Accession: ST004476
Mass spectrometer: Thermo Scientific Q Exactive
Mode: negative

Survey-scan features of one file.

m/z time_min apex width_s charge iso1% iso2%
302.981 2.88 6.9e4 9 - - -
428.320 2.88 6.2e4 6 - - -
519.986 2.88 5.6e4 12 - - -
180.947 2.88 4.9e4 12 - - -
597.494 2.88 4.7e4 11 - - -
307.974 2.88 4.5e4 9 - - -
514.994 2.88 4.5e4 8 3 70 -
250.976 2.89 3.6e5 9 - - -
246.982 2.89 3.5e5 9 - - -
460.992 2.89 3.3e5 11 1 43 -
91.967 2.89 2.7e5 10 - - -
409.986 2.89 2.2e5 7 1 37 55
353.987 2.89 1.7e5 8 - - -
407.989 2.89 1.6e5 10 - - -
383.485 2.89 1.3e5 7 - - -
252.973 2.89 1.1e5 10 - - -
490.489 2.89 1.1e5 9 - - -
488.492 2.89 9.2e4 9 - - -
500.322 2.89 8.5e4 9 - - -
458.995 2.89 8.4e4 11 1 37 -
352.989 2.89 8.4e4 7 - - -
384.483 2.89 8.0e4 9 - - -
426.988 2.89 7.3e4 7 - - -
326.487 2.89 6.8e4 9 - - -
427.654 2.89 6.5e4 7 - - -
487.494 2.89 6.0e4 7 - - -
385.482 2.89 5.8e4 5 - - -
693.335 2.89 5.3e4 5 - - -
434.491 2.89 5.1e4 7 - - -
596.496 2.89 5.1e4 7 - - -
623.996 2.89 4.8e4 9 1 61 73
694.001 2.89 4.4e4 8 - - -
94.991 2.90 4.0e5 14 - - -
96.988 2.90 1.8e5 14 - - -
146.967 2.90 1.6e5 11 - - -
499.656 2.90 1.1e5 9 - - -
491.488 2.90 9.2e4 9 - - -
694.667 2.90 6.4e4 7 - - -
695.333 2.90 5.8e4 7 - - -
125.001 2.90 5.7e4 13 - - -
438.485 2.90 5.6e4 7 - - -
492.487 2.90 5.6e4 9 - - -
110.986 2.90 5.0e4 10 - - -
158.082 2.91 1.6e5 22 - - -
838.006 2.91 8.0e4 9 - - -
176.952 2.91 7.3e4 12 - - -
105.019 2.95 1.9e5 17 - - -
144.067 2.95 1.1e5 33 - - -
144.030 2.96 1.8e5 15 - - -
117.019 2.97 3.2e5 47 - - -
88.004 2.98 3.0e5 32 - - -
303.146 2.99 5.1e4 9 - - -
116.973 3.02 4.2e5 41 - - -
118.970 3.02 1.5e5 15 - - -
126.905 3.04 8.1e4 5 - - -
119.077 3.06 1.2e5 4 - - -
132.946 3.06 8.1e4 9 - - -
186.925 3.08 1.7e5 7 - - -
166.836 3.09 4.1e5 6 - - -
124.991 3.09 3.1e5 12 - - -
168.832 3.09 2.9e5 5 - - -
128.892 3.09 2.6e5 9 1 13 102
193.013 3.09 1.4e5 9 - - -
132.886 3.09 9.1e4 10 - - -
210.931 3.09 7.0e4 15 - - -
114.031 3.09 6.6e4 10 - - -
170.829 3.09 4.9e4 5 - - -
197.958 3.09 4.8e4 5 - - -
235.072 3.09 4.4e4 4 - - -
94.965 3.10 3.9e5 17 - - -
159.905 3.10 2.2e5 7 - - -
96.922 3.10 2.0e5 14 - - -
119.077 3.10 1.7e5 14 - - -
252.941 3.10 1.5e5 5 - - -
319.140 3.10 1.5e5 4 - - -
96.962 3.10 1.3e5 14 - - -
255.822 3.10 8.7e4 8 - - -
194.906 3.10 8.3e4 4 - - -
143.868 3.10 6.2e4 5 - - -
276.931 3.10 5.3e4 11 - - -
195.010 3.10 5.1e4 5 - - -
189.861 3.11 3.9e5 5 - - -
223.029 3.11 2.7e5 6 - - -
128.999 3.11 2.6e5 6 - - -
225.026 3.11 2.4e5 6 - - -
330.919 3.11 2.2e5 7 1 22 34
191.858 3.11 2.2e5 4 - - -
163.840 3.11 2.1e5 7 - - -
165.837 3.11 2.0e5 8 - - -
276.978 3.11 1.9e5 4 - - -
189.034 3.11 1.9e5 4 - - -
130.996 3.11 1.8e5 7 - - -
231.992 3.11 1.4e5 5 - - -
200.048 3.11 1.3e5 11 - - -
208.934 3.11 1.3e5 13 - - -
171.889 3.11 1.3e5 9 - - -
174.964 3.11 1.0e5 12 - - -
257.819 3.11 9.7e4 8 - - -
191.857 3.11 9.0e4 4 - - -
227.023 3.11 9.0e4 6 - - -
193.854 3.11 8.0e4 5 - - -
278.975 3.11 6.9e4 4 - - -
268.801 3.11 6.6e4 10 - - -
303.997 3.11 5.9e4 6 - - -
275.981 3.11 5.8e4 3 - - -
210.946 3.11 5.6e4 7 - - -
155.046 3.11 5.5e4 8 - - -
254.939 3.11 5.5e4 6 - - -
258.921 3.11 5.4e4 10 - - -
250.981 3.11 5.2e4 7 - - -
176.961 3.11 5.1e4 10 - - -
167.834 3.11 5.1e4 9 - - -
329.922 3.11 4.7e4 8 - - -
279.960 3.11 4.5e4 4 - - -
160.061 3.11 4.4e4 24 - - -
137.024 3.12 3.0e5 60 - - -
164.838 3.12 3.0e5 9 - - -
93.035 3.12 2.5e5 6 - - -
168.066 3.12 1.5e5 23 - - -
152.884 3.12 1.4e5 12 - - -
278.153 3.12 1.1e5 5 - - -
191.020 3.12 9.9e4 11 - - -
261.055 3.12 9.6e4 5 - - -
173.885 3.12 8.0e4 9 - - -
122.976 3.12 7.6e4 8 - - -
220.971 3.12 6.6e4 7 - - -
279.039 3.12 6.2e4 6 - - -
167.989 3.12 4.8e4 12 - - -
225.010 3.12 4.6e4 4 - - -
173.004 3.13 4.4e5 5 - - -
135.895 3.13 4.1e5 8 - - -
130.957 3.13 3.9e5 5 - - -
121.944 3.13 3.9e5 20 - - -
190.037 3.13 2.9e5 7 - - -
97.965 3.13 1.6e5 8 - - -
173.009 3.13 1.6e5 14 - - -
175.001 3.13 1.6e5 5 - - -
157.976 3.13 1.5e5 5 - - -
132.954 3.13 1.4e5 5 - - -
137.892 3.13 1.4e5 8 - - -
171.832 3.13 9.9e4 8 - - -
329.152 3.13 7.5e4 5 - - -
187.061 3.13 7.2e4 8 - - -
99.962 3.13 6.3e4 6 - - -
156.866 3.13 5.3e4 8 - - -
154.881 3.13 5.0e4 11 - - -
124.988 3.13 4.8e4 13 - - -
167.837 3.14 3.4e5 7 - - -
124.984 3.14 2.9e5 41 - - -
169.833 3.14 2.7e5 7 - - -
158.847 3.14 2.0e5 8 - - -
200.023 3.14 1.9e5 7 - - -
132.900 3.14 1.7e5 8 - - -
150.887 3.14 1.4e5 11 - - -
111.009 3.14 8.2e4 12 - - -
157.863 3.14 6.5e4 10 - - -
173.045 3.14 6.5e4 12 - - -
112.988 3.14 6.2e4 6 - - -
305.172 3.14 5.6e4 13 - - -
158.015 3.14 5.3e4 8 - - -
303.013 3.14 4.6e4 5 - - -
173.829 3.14 4.6e4 8 - - -
150.056 3.14 4.5e4 19 - - -
134.865 3.15 4.4e5 55 - - -
126.905 3.15 4.4e5 20 - - -
193.815 3.15 2.8e5 9 - - -
136.863 3.15 2.2e5 22 - - -
228.009 3.15 2.0e5 8 - - -
172.842 3.15 2.0e5 5 - - -
236.005 3.15 2.0e5 24 - - -
174.839 3.15 1.7e5 5 - - -
156.018 3.15 1.2e5 9 - - -
166.833 3.15 9.4e4 8 - - -
154.869 3.15 8.8e4 8 - - -
356.171 3.15 7.2e4 8 - - -
108.902 3.15 5.9e4 17 - - -
171.831 3.15 5.8e4 7 - - -
176.836 3.15 5.6e4 4 - - -
198.907 3.15 5.6e4 18 - - -
111.947 3.15 4.9e4 15 - - -
246.913 3.15 4.8e4 9 - - -
254.015 3.16 3.8e5 57 - - -
250.048 3.16 1.2e5 8 - - -
130.992 3.16 8.9e4 18 - - -
252.045 3.16 8.1e4 8 - - -
203.799 3.16 5.1e4 9 - - -
196.811 3.17 9.5e4 9 - - -
210.842 3.17 8.3e4 9 - - -
136.862 3.17 6.6e4 18 - - -
128.901 3.17 5.4e4 8 - - -
119.061 3.17 4.9e4 69 - - -
134.866 3.18 2.9e5 55 - - -
135.051 3.18 1.0e5 49 - - -
140.963 3.18 9.5e4 11 - - -
159.879 3.18 7.7e4 36 - - -
141.868 3.18 7.0e4 46 - - -
200.805 3.18 6.7e4 8 - - -
277.067 3.18 6.7e4 14 - - -
190.016 3.18 4.7e4 150 - - -
118.994 3.19 1.7e5 9 - - -
